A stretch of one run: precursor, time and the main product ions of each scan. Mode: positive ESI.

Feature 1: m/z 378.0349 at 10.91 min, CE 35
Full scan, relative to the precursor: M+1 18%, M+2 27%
309.9826:100

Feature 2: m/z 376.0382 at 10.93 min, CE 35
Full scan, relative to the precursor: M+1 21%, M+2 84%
307.9706:100

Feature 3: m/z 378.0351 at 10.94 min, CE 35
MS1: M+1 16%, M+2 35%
309.9655:100

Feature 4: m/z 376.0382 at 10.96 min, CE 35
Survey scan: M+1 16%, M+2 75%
307.9607:100

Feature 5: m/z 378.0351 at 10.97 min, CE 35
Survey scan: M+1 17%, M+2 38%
309.9683:100

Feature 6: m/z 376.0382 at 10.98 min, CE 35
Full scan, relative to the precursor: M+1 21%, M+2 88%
307.9616:100

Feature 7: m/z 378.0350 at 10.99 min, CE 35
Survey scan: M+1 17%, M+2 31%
309.9919:100

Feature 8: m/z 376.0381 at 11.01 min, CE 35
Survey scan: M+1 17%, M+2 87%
307.9964:100

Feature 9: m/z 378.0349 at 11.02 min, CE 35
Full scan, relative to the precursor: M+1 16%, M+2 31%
309.9466:100

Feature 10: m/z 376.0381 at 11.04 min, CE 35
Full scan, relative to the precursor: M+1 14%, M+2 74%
307.9665:100

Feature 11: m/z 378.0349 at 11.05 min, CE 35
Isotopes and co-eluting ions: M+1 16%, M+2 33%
309.9695:100

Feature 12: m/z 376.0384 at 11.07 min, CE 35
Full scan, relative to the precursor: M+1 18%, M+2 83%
307.9854:100

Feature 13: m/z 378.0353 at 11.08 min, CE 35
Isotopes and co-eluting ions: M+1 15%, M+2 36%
309.9949:100

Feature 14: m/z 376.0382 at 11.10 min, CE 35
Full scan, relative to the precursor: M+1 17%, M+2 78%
307.9672:100

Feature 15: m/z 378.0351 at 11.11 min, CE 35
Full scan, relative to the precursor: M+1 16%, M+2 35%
309.9625:100

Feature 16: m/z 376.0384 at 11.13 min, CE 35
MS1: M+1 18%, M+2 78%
307.9781:100

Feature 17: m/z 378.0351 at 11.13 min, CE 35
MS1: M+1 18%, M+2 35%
309.9480:100

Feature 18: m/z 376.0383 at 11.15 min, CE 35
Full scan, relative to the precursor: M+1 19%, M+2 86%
307.9816:100

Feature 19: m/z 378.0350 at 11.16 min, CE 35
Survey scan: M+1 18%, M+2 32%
309.9566:100

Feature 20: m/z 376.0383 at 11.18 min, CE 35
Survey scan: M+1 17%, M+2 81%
307.9795:100

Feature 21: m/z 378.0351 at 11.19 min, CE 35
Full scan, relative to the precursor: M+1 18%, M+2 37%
309.9431:100

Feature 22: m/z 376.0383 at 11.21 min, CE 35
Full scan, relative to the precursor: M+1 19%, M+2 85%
307.9758:100

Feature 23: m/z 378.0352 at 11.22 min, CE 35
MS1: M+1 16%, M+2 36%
309.9742:100

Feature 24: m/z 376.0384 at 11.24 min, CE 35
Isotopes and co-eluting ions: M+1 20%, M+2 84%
307.9711:100

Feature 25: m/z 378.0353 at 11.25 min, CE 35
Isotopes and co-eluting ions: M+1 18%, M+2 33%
309.9727:100

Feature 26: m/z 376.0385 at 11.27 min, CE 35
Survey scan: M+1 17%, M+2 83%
307.9778:100

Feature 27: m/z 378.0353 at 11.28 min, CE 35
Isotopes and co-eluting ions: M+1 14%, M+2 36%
309.9610:100

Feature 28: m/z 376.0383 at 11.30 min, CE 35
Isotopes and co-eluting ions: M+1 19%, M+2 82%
307.9638:100

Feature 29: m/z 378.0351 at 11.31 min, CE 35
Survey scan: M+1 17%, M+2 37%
309.9518:100

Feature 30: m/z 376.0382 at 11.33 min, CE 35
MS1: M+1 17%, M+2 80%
307.9971:100

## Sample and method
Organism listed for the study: Eucalyptus camaldulensis
Instrument: LTQ-FT (Thermo Fisher Scientific)
Sample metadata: organism: Eucalyptus camaldulensis; isolate: KDRI2022_SE32_EC0001; tissue: leaf
Dataset: Eucalyptus camaldulensis leaf metabolite analysis
